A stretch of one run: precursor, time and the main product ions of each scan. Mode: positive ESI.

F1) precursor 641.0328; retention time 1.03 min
#mz	abundance
214.9132	279
329.0194	272
493.2599	172
504.2166	246
518.6992	252
539.9714	242
561.9731	172
601.9601	310
602.0395	690
602.0750	999
603.0492	316
606.8647	188
617.9875	168
622.0049	296

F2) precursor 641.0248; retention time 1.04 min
#mz	abundance
166.0035	223
339.0177	343
371.9950	223
387.0783	230
492.7433	255
502.0575	262
538.0723	427
602.0123	773
602.0654	792
602.1052	999
602.9771	330
603.0219	407
638.0646	194
639.0369	217

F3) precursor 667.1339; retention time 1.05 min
#mz	abundance
540.0043	55
558.0039	24
622.0110	999
622.0850	488
622.1815	31
623.0139	157
623.0911	58
624.0076	24

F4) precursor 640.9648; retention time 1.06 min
#mz	abundance
157.0083	273
363.0761	246
464.3778	260
482.3608	236
522.0504	243
539.9548	216
541.9442	240
542.6107	220
562.0216	290
581.9471	180
601.9374	386
601.9884	613
602.0474	999
603.0206	223

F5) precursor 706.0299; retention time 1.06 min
#mz	abundance
301.1292	242
313.0905	126
601.9712	303
602.0106	128
602.0485	365
602.1066	262
602.2605	138
604.0284	151
622.0610	132
643.9376	277
644.0541	876
647.2780	231
690.0567	140
706.0237	999

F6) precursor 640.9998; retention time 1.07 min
#mz	abundance
207.9864	192
278.8723	150
409.0285	144
542.0066	401
569.3243	163
582.0077	315
582.0482	329
601.9429	371
602.0364	999
602.9894	198
603.0292	195
619.9510	160
637.8945	179
638.9894	147

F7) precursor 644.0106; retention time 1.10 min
#mz	abundance
309.9596	92
393.9673	90
430.7701	88
492.8913	130
500.9943	76
517.9582	85
523.0051	92
529.6731	80
531.6461	86
538.0092	80
602.0240	318
603.0259	85
639.9794	143
644.0089	999

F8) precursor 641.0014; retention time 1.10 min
#mz	abundance
310.9052	150
310.9847	119
333.9503	110
384.3176	79
457.9782	82
501.9897	162
532.0507	104
542.0189	153
561.9468	93
602.0178	999
603.0211	230
622.0428	85
633.6571	102
641.0011	288

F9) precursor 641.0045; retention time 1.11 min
#mz	abundance
226.8172	98
331.9515	148
350.9522	96
368.0380	140
476.8823	85
513.9586	80
518.0094	132
545.0689	107
550.7261	116
559.0065	77
601.8545	105
602.0281	999
603.0452	123
637.0543	146

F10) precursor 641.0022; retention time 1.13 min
#mz	abundance
120.9790	141
303.2379	263
311.9659	198
423.7804	157
455.9961	155
478.0302	187
522.8896	155
541.0157	203
590.9238	141
601.6205	164
602.0239	999
603.0430	263
630.9840	221
641.0002	351

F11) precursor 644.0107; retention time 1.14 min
#mz	abundance
221.0536	107
280.3039	91
370.9411	78
377.1931	77
426.7936	76
455.9864	83
487.7639	96
497.9800	97
602.0258	999
603.0233	217
604.0075	84
619.9588	125
641.5223	120
644.0038	494

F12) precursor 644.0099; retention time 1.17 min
#mz	abundance
289.9410	114
331.9421	117
383.9021	96
414.9725	89
494.6966	78
520.0233	97
563.0018	113
582.0193	149
599.9471	89
602.0184	999
602.9938	132
606.2561	104
637.9781	101
644.0131	737

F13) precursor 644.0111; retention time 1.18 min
#mz	abundance
250.9774	49
290.9433	56
293.0266	48
371.9670	45
485.5459	53
521.9835	56
581.9938	55
595.9693	41
601.9053	67
602.0226	464
603.0166	65
637.9733	64
639.9660	60
644.0082	999

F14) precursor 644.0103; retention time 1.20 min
#mz	abundance
131.9538	50
140.0683	77
283.8761	69
289.9213	61
403.1685	50
478.0031	55
518.0106	95
601.5380	77
602.0250	151
622.0347	99
639.9484	65
640.0258	51
641.0093	54
644.0096	999

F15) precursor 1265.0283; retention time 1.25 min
#mz	abundance
261.1730	71
621.9974	69
643.9339	126
644.0099	999
645.0067	194
646.1287	56
647.0187	60
695.3740	126
874.3858	74
882.3827	59
920.7338	47
944.9303	53
960.8099	52
1139.8264	46

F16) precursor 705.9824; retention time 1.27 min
#mz	abundance
231.0285	124
320.9880	138
424.7909	132
510.6625	133
582.0200	180
597.9708	114
602.0154	443
622.0397	230
644.0103	999
658.9895	140
679.0060	129
685.9746	209
686.9832	149
705.9806	630

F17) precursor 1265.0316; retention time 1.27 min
#mz	abundance
236.1335	80
301.1385	142
337.1230	126
539.7642	55
545.9291	58
622.0627	84
644.0106	999
644.0815	72
645.0184	304
652.9389	90
812.7259	49
865.0012	59
925.5662	62
1062.4174	67

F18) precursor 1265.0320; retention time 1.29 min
#mz	abundance
215.1288	87
341.9082	74
545.6708	79
560.7604	75
602.7114	88
609.0453	142
622.0420	59
642.0701	50
644.0168	999
644.0841	54
644.9954	104
645.0473	84
646.0118	50
924.6290	59

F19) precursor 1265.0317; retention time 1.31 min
#mz	abundance
550.7822	101
606.1167	87
612.7384	44
622.0490	71
641.9813	57
643.9422	107
644.0096	999
645.0029	236
645.0558	75
645.9951	44
646.1663	53
783.5650	64
863.9507	56
943.4783	50

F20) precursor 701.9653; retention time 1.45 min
#mz	abundance
359.2503	108
478.7981	98
582.0085	106
582.0331	174
590.2464	91
601.9803	119
602.0269	492
617.9718	110
622.0272	159
641.7925	259
644.0055	999
646.6859	123
685.9782	151
695.9540	112

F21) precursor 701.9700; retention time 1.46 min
#mz	abundance
378.7416	51
517.9921	206
540.0359	107
582.0385	109
602.0178	272
619.9551	148
643.9488	103
644.0091	999
645.0155	167
677.9680	71
686.0270	69
692.9679	73
695.9560	97
698.9835	163

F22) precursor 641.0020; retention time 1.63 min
#mz	abundance
178.0065	116
220.9407	127
315.9977	111
320.0430	150
332.9982	111
483.0503	88
520.0049	103
575.8852	95
596.0840	89
602.0243	999
603.0235	341
603.0618	128
604.0027	105
622.0223	111

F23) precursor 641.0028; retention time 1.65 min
#mz	abundance
330.9910	87
368.6858	126
373.9680	121
393.9639	98
407.9800	130
507.7250	137
519.0093	94
582.0240	149
601.8685	143
602.0255	999
603.0211	208
620.0110	101
623.9482	88
631.0159	102

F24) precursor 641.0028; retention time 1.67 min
#mz	abundance
228.1146	102
311.9323	71
319.9866	109
406.9267	68
455.9761	79
540.0096	165
543.9976	95
562.0299	68
582.0109	151
595.4861	78
602.0155	999
603.0151	181
619.9706	91
637.9641	110

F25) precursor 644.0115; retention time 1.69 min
#mz	abundance
266.9402	121
286.0021	96
475.9800	77
482.7572	72
510.1376	76
520.9047	83
562.0083	215
582.0016	84
583.0980	71
602.0168	687
602.4875	89
619.9707	120
640.0045	74
644.0096	999

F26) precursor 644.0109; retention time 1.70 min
#mz	abundance
150.0280	145
204.9731	217
268.9284	143
271.0095	171
397.7837	140
521.9730	148
543.1154	197
582.0123	293
602.0177	539
602.1830	150
603.0213	356
619.9423	169
639.9645	197
644.0021	999

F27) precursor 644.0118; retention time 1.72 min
#mz	abundance
225.9666	70
268.9271	105
270.9964	74
310.9200	70
498.1523	77
538.0137	85
540.0412	84
563.0125	94
582.0052	79
602.0161	312
604.0526	140
620.0441	96
639.9549	76
644.0046	999

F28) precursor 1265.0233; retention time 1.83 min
#mz	abundance
223.0747	150
503.1237	156
611.0814	87
622.0130	115
641.3250	83
644.0130	999
644.3096	210
645.0126	144
657.6610	115
805.6628	154
890.8175	81
922.3593	179
948.5165	123
1062.3762	85

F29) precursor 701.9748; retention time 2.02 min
#mz	abundance
281.1065	137
327.0634	112
402.7695	83
461.2313	155
473.1205	101
478.8935	93
518.8752	116
602.0057	285
602.7298	95
603.0194	83
603.9911	114
644.0105	999
644.9984	99
645.9469	163

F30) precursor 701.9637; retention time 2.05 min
#mz	abundance
302.9104	63
345.2074	85
494.1278	71
516.9800	107
581.1523	65
592.5384	63
602.0344	270
643.9493	77
644.0166	999
645.0186	162
659.9616	85
665.0103	66
675.9633	100
685.9925	190

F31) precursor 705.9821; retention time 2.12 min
#mz	abundance
175.0376	121
400.8905	92
419.0988	103
501.0751	98
523.7188	102
599.9253	103
602.0252	491
621.9896	135
644.0185	999
647.0136	103
685.9197	117
685.9779	202
689.0206	98
705.9808	558

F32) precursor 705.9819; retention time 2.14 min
#mz	abundance
457.9810	128
475.0820	118
493.9300	118
517.1173	108
540.0023	172
582.0192	151
602.0253	701
603.0245	146
621.9956	124
622.0292	128
638.4132	172
644.0027	999
645.0126	143
705.9792	698

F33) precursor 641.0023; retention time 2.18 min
#mz	abundance
348.0084	87
391.9301	80
393.8304	78
479.9907	69
489.1842	68
519.9930	68
540.0140	78
582.0061	91
582.0302	110
602.0239	999
603.0565	60
619.9503	79
619.9936	65
641.0087	88

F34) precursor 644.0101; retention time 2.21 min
#mz	abundance
341.2335	207
396.8185	142
453.9906	163
496.9905	112
518.0225	146
520.0198	132
521.9989	118
540.0078	260
582.0182	179
582.0492	213
602.0246	999
603.0313	148
603.1552	144
619.9526	248

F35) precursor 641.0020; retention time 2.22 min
#mz	abundance
244.0980	96
279.9572	136
287.9886	97
318.9971	104
540.0565	107
541.9993	111
582.0215	443
595.0302	132
601.6605	96
602.0192	999
602.1036	135
603.0128	161
637.9677	127
641.0085	169

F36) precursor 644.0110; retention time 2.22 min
#mz	abundance
402.9776	100
458.2677	101
458.9939	98
500.0150	189
518.0063	107
562.0078	104
582.0238	103
582.0504	129
602.0227	939
602.9532	92
604.0544	92
639.9856	104
641.0102	126
644.0100	999

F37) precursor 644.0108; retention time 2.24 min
#mz	abundance
145.0155	140
252.9309	179
266.9941	155
268.9850	141
279.9867	176
455.9924	376
538.0125	248
542.0034	188
562.0208	190
583.0286	141
602.0245	999
622.0323	304
640.9579	169
644.0079	994

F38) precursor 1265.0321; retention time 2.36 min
#mz	abundance
296.0182	92
413.2601	77
416.7813	90
441.2919	87
531.7502	67
605.0253	70
622.0065	67
622.0425	64
644.0193	999
645.0166	102
646.0242	105
684.5483	93
1076.7728	74
1180.6516	69

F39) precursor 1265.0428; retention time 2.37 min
#mz	abundance
132.9840	153
251.1175	85
253.0691	110
494.7825	80
622.0316	77
643.9292	92
644.0076	999
644.1862	102
645.0076	161
646.0117	85
877.3074	124
944.8625	70
1016.2305	85
1168.6476	73

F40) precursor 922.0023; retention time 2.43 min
#mz	abundance
238.9320	688
303.1209	999
305.1461	454
410.8497	727
474.0976	545
530.7833	766
548.7412	610
643.9545	792
644.0068	558
644.0525	986
695.0413	779
695.9625	636
703.0269	818
792.5508	649

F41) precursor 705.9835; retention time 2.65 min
#mz	abundance
140.0671	118
231.9782	120
332.1129	92
528.5818	90
602.0212	327
602.9354	96
603.0229	198
604.0302	108
622.0322	123
625.7660	116
639.3667	98
644.0060	825
685.9504	131
705.9824	999

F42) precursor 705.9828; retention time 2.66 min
#mz	abundance
225.9957	122
288.9160	149
337.1012	182
399.0730	146
405.1631	144
431.9897	139
535.6805	117
564.7245	117
602.0268	360
603.0245	134
637.9730	108
644.0173	999
685.9143	146
705.9825	877

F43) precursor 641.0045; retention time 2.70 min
#mz	abundance
249.9536	115
279.0952	102
310.9927	93
323.2471	77
325.8276	99
391.6884	58
415.1505	87
456.0029	80
478.0117	78
538.0656	163
561.9637	93
581.9369	62
601.9521	86
602.0223	999

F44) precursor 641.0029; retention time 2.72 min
#mz	abundance
272.8524	52
289.9835	110
344.9090	69
373.9641	46
416.1735	56
450.9359	76
515.9161	70
538.0314	50
547.7864	50
582.0187	104
601.9558	47
602.0235	999
603.0197	152
622.0302	71

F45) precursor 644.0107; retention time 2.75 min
#mz	abundance
351.9901	254
378.2119	129
413.9835	126
527.0266	115
537.9414	138
539.9888	170
582.0081	185
601.9247	214
602.0373	891
603.0122	140
605.9823	119
640.9711	184
641.4514	145
644.0115	999

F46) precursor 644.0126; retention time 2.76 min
#mz	abundance
286.9878	114
297.9886	106
321.2177	79
414.7501	84
455.9877	130
538.1916	86
540.0294	132
541.0345	86
581.9886	130
582.0178	162
602.0223	999
603.0151	177
639.9650	182
644.0074	958

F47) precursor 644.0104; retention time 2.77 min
#mz	abundance
162.9259	159
246.9796	139
325.2220	148
360.8943	171
518.0017	382
519.9980	184
540.0093	144
579.9625	139
583.0200	153
602.0228	999
636.7423	155
637.9677	312
641.0042	179
644.0076	756

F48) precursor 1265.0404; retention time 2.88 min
#mz	abundance
234.1571	87
339.1269	93
412.8192	86
622.0243	135
633.9186	118
643.9675	256
644.0134	999
644.2144	109
645.0323	194
646.0311	83
661.8253	119
736.9979	80
776.6504	83
878.1476	90

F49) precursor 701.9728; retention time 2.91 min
#mz	abundance
264.8919	135
414.8068	104
478.7873	94
484.2338	116
576.3076	85
597.2010	104
602.0312	521
622.0474	82
643.9578	96
644.0171	999
645.0186	156
657.6804	115
659.9829	99
685.9700	99

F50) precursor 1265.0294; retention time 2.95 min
#mz	abundance
199.1266	100
489.1672	94
562.6985	80
644.0044	999
644.9930	240
845.7932	98
870.9070	75
880.0982	104
887.5850	80
959.1063	103
1066.9235	90
1086.2686	103
1102.3384	87
1139.7662	75

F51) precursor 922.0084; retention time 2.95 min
#mz	abundance
248.8967	100
288.0154	170
435.1267	129
488.4104	147
538.7134	109
579.9318	116
672.9471	100
699.2697	106
700.8249	120
717.9750	147
776.6584	104
874.9480	120
888.1769	115
922.0027	999

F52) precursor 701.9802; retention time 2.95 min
#mz	abundance
309.9854	201
354.8762	93
378.9251	79
500.7934	93
514.8461	95
520.8299	88
539.9954	94
562.0144	93
585.7764	91
602.0203	80
642.8992	76
644.0063	999
648.5643	87
681.7175	83

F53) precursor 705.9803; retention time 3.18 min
#mz	abundance
331.9456	140
354.8126	162
454.0598	208
477.1952	136
582.0267	170
601.9888	164
602.0292	287
602.0949	217
608.1152	160
611.0974	172
644.0168	999
645.0145	378
678.0046	215
705.9893	334

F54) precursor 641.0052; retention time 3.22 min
#mz	abundance
285.1135	73
306.0938	106
325.8432	72
330.9218	78
345.0795	94
450.9651	99
520.0127	153
539.9979	88
562.0042	70
569.5079	75
602.0237	999
603.0238	310
619.9673	90
623.0787	82

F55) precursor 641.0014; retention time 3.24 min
#mz	abundance
123.0177	160
358.9694	101
437.0861	165
518.0189	134
522.0115	124
538.0283	155
540.0544	97
558.5201	130
582.0264	193
583.0072	139
602.0223	999
603.0518	162
618.9849	134
641.0031	340

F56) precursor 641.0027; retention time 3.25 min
#mz	abundance
215.1432	58
310.9883	153
329.0599	53
351.1343	50
406.9968	67
511.1385	57
536.7358	66
540.0070	65
541.3315	60
581.9895	96
582.1324	62
602.0273	999
603.0297	135
622.0247	99

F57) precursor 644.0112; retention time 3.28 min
#mz	abundance
107.0633	200
290.9842	126
319.9940	138
395.9818	124
430.9073	119
435.9953	143
455.9990	200
518.0045	209
538.0247	126
542.0108	146
562.0229	203
582.0151	186
602.0288	999
603.0301	312

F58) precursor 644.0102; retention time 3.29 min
#mz	abundance
240.0458	116
311.9485	130
349.2076	168
396.0310	102
518.0037	173
519.0314	110
520.0121	120
542.0032	107
562.0126	161
582.0212	195
602.0212	999
603.0315	380
604.0483	139
619.9551	123

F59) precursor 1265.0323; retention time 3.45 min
#mz	abundance
197.1347	130
261.1860	85
338.1105	82
643.2381	95
643.8991	152
644.0061	999
645.0006	78
645.0861	78
701.6246	155
770.8500	112
1095.6489	95
1104.7321	82
1106.5469	84
1169.4619	81

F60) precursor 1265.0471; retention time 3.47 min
#mz	abundance
300.1505	74
426.9418	69
621.0743	112
622.0185	80
644.0158	999
644.2089	64
645.0145	208
646.0078	99
652.9943	66
687.8411	61
732.9420	67
977.6002	62
1141.3546	68
1202.8416	64

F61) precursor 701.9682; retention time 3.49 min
#mz	abundance
175.0392	258
210.8593	136
270.9820	122
328.9932	142
391.2007	136
459.9637	223
495.8292	122
539.9960	146
554.9814	185
563.0240	122
602.0230	156
643.9971	999
645.0076	128
683.9390	142

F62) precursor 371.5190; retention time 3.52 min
#mz	abundance
203.1150	638
227.0484	796
243.1221	629
249.9799	999
269.0278	823
279.9811	740
284.8599	805
288.9884	620
290.9893	897
297.9875	684
306.9834	962
330.9907	500
331.2165	786
369.2408	712

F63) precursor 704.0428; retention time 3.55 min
#mz	abundance
128.9569	99
164.9898	114
226.0578	150
259.1226	136
271.0064	101
432.8058	101
490.7103	93
514.8044	125
580.8616	148
582.0214	110
613.7363	97
644.0211	999
645.0198	93
686.9839	130

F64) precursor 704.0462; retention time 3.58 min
#mz	abundance
234.9669	103
290.9226	108
354.2364	162
402.8144	143
455.9681	105
495.9270	107
514.8839	112
539.8179	150
580.9641	117
588.1642	123
602.0222	188
623.0167	108
644.0044	999
645.0156	147

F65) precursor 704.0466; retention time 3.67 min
#mz	abundance
162.9278	151
276.0390	96
334.8561	172
393.9577	109
500.7368	114
556.7244	150
583.0184	95
602.0259	120
622.0282	106
641.0114	183
644.0038	999
645.0037	156
665.9653	172
679.9597	103

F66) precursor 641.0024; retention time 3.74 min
#mz	abundance
397.7544	127
402.8291	186
407.0603	133
455.9814	159
460.9546	137
472.9954	145
476.9842	137
518.0083	173
534.7416	130
540.0128	118
541.0002	132
562.0070	120
602.0268	999
603.0256	154

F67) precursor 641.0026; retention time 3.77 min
#mz	abundance
284.1308	92
289.9555	94
294.9562	131
376.6583	127
394.9679	95
447.8068	95
480.3102	130
499.9553	106
582.0220	212
602.0258	999
602.1381	143
603.0285	133
620.3902	90
640.9965	326

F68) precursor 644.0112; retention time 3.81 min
#mz	abundance
245.9433	82
313.2038	79
318.8726	109
517.9951	123
521.9977	118
540.9935	88
541.9807	77
582.0123	151
602.0298	586
603.0295	84
604.0489	104
619.9666	84
641.9966	116
644.0126	999

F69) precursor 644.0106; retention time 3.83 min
#mz	abundance
100.9489	137
174.8885	102
235.9478	111
352.9522	137
371.9638	111
455.9991	128
500.9871	155
521.9940	123
582.0097	142
602.0242	582
602.9623	109
603.0277	118
637.9758	105
644.0105	999

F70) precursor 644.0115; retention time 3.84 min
#mz	abundance
240.9298	87
291.8503	119
336.2424	90
359.1500	92
377.4440	91
479.7231	102
502.0031	119
519.0194	104
540.0126	85
581.8961	92
601.9376	146
601.9717	161
602.0247	999
644.0142	918

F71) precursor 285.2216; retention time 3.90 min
#mz	abundance
101.0585	622
114.9517	629
117.0758	983
133.1022	622
159.1147	590
195.0884	653
200.2029	999
251.8939	409
265.0843	559
275.0801	794

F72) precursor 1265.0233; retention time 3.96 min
#mz	abundance
213.1072	83
445.0032	121
460.9980	102
542.7807	80
550.3376	106
586.9530	101
643.7895	79
643.9605	147
644.0114	999
645.0070	378
645.0701	87
650.3374	85
1071.0145	89
1109.3275	84

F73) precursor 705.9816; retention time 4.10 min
#mz	abundance
164.0303	184
230.9049	132
332.8896	168
344.0661	130
347.1591	216
377.1068	154
404.9618	124
500.9534	194
539.9940	122
602.0299	326
644.0148	999
645.0198	232
680.9294	154
705.9798	366

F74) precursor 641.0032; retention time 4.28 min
#mz	abundance
299.9823	237
357.1344	200
413.4930	226
436.9363	188
456.0114	179
482.0151	174
537.0525	216
564.2088	183
582.0013	221
602.0236	999
604.0229	205
620.9984	223
635.9668	174
640.9941	247

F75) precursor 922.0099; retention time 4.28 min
#mz	abundance
186.9449	151
210.8506	138
392.8705	142
462.9960	176
476.8412	132
516.8130	191
643.9644	142
644.5984	136
714.8630	121
735.8590	136
749.0030	140
811.6231	138
864.1972	124
922.0048	999

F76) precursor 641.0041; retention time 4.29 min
#mz	abundance
244.9910	154
270.9808	173
279.0840	136
309.9872	130
386.8411	127
395.9410	127
457.9968	108
530.1342	120
602.0173	999
602.1434	198
603.0208	252
603.0903	138
622.0088	135
641.0059	293

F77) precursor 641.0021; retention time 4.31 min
#mz	abundance
174.8750	73
288.9758	149
317.9981	191
369.7179	139
436.8228	84
453.9835	96
458.9800	111
459.9846	99
489.2483	102
517.9884	108
540.0031	122
602.0306	999
603.0154	103
641.0071	111

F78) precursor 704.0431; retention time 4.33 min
#mz	abundance
102.9711	161
170.9972	274
187.9322	169
229.0381	151
331.9553	200
515.1511	143
553.0119	141
565.5948	172
582.0297	234
583.0161	143
601.1359	157
602.0323	234
644.0080	999
645.0150	444

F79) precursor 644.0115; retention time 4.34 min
#mz	abundance
161.1025	196
209.1207	184
228.9137	143
245.9269	142
309.9938	173
326.6992	148
390.8462	143
393.9672	168
415.0292	154
478.9426	125
602.0193	999
619.9744	153
637.9675	153
644.0098	734

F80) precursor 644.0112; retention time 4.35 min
#mz	abundance
135.0771	145
209.1191	205
269.0033	169
316.8484	158
435.9960	143
520.0085	169
538.0052	201
562.0081	213
582.0091	182
602.0267	999
603.0457	229
622.0272	164
637.9673	161
644.0110	518

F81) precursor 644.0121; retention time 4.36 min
#mz	abundance
226.9110	113
271.9237	108
336.1803	155
427.2366	119
461.0146	131
518.0110	245
522.0168	108
541.1892	122
549.1006	111
582.0007	108
602.0251	658
603.0193	174
637.9614	215
644.0161	999

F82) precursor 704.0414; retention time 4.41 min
#mz	abundance
139.0029	110
151.0059	127
170.8542	114
193.9686	118
240.0503	129
395.7766	123
537.0297	129
551.6693	121
596.8870	111
602.0171	320
622.0381	163
644.0075	999
645.0214	335
658.9272	121

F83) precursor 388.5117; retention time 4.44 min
#mz	abundance
108.0567	109
118.0779	107
135.0826	999
135.1177	87
145.0892	87
149.0268	124
173.1025	87
176.0894	118
192.0726	110
210.1263	85
224.8898	107
238.9302	84
249.9092	91
325.9807	110

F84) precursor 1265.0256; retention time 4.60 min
#mz	abundance
270.0028	184
288.9320	113
307.2035	139
499.2811	122
557.0319	161
635.1545	119
644.0079	999
644.1047	146
645.0269	308
653.1279	120
729.5725	154
842.9307	115
882.1741	137
1038.8159	135

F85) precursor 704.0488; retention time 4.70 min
#mz	abundance
144.0769	169
188.9153	106
202.0421	112
226.0201	133
226.0533	162
405.1382	99
528.9865	150
581.9935	106
584.7489	105
602.0063	137
619.9556	118
639.9686	162
644.0073	999
645.0178	183

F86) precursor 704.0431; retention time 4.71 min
#mz	abundance
145.0572	191
310.9329	132
371.0049	132
460.9171	176
493.9724	134
521.1548	136
539.1271	159
562.0046	124
581.7868	149
609.5798	147
624.9611	122
643.9977	999
644.9952	121
645.0495	174

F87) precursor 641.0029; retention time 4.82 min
#mz	abundance
270.9756	68
309.9861	97
339.0251	73
388.8396	74
456.9136	74
476.8600	101
479.9695	68
579.0269	82
602.0250	999
602.1000	72
603.0238	142
622.1062	76
623.9487	96
641.0017	527

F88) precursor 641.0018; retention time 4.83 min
#mz	abundance
236.9216	106
295.0944	103
324.8122	90
344.7368	88
416.0595	108
476.9593	98
494.6607	88
497.9491	107
500.0152	111
536.7792	84
601.9573	109
602.0270	999
603.0262	84
639.2188	97

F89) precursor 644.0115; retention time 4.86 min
#mz	abundance
135.0844	95
168.8634	94
186.9731	106
197.9093	109
212.9799	102
299.0962	95
322.8552	115
342.8469	90
393.9708	182
430.9393	87
565.1985	103
582.0080	113
602.0222	676
644.0029	999

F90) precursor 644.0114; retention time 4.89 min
#mz	abundance
188.9191	143
228.9866	154
280.9702	334
330.9489	170
475.9987	195
484.1500	152
547.0023	170
582.0143	334
602.0206	999
603.0208	386
619.9815	146
622.0468	172
637.9891	151
644.0152	932

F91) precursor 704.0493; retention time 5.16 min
#mz	abundance
195.0723	85
312.8498	138
337.2210	106
372.1101	92
477.0020	95
555.0167	87
566.6703	82
566.9258	115
593.0476	93
603.0272	159
639.8458	105
644.0117	999
645.0109	120
685.9604	83

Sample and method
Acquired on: maXis
Run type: blank
Method: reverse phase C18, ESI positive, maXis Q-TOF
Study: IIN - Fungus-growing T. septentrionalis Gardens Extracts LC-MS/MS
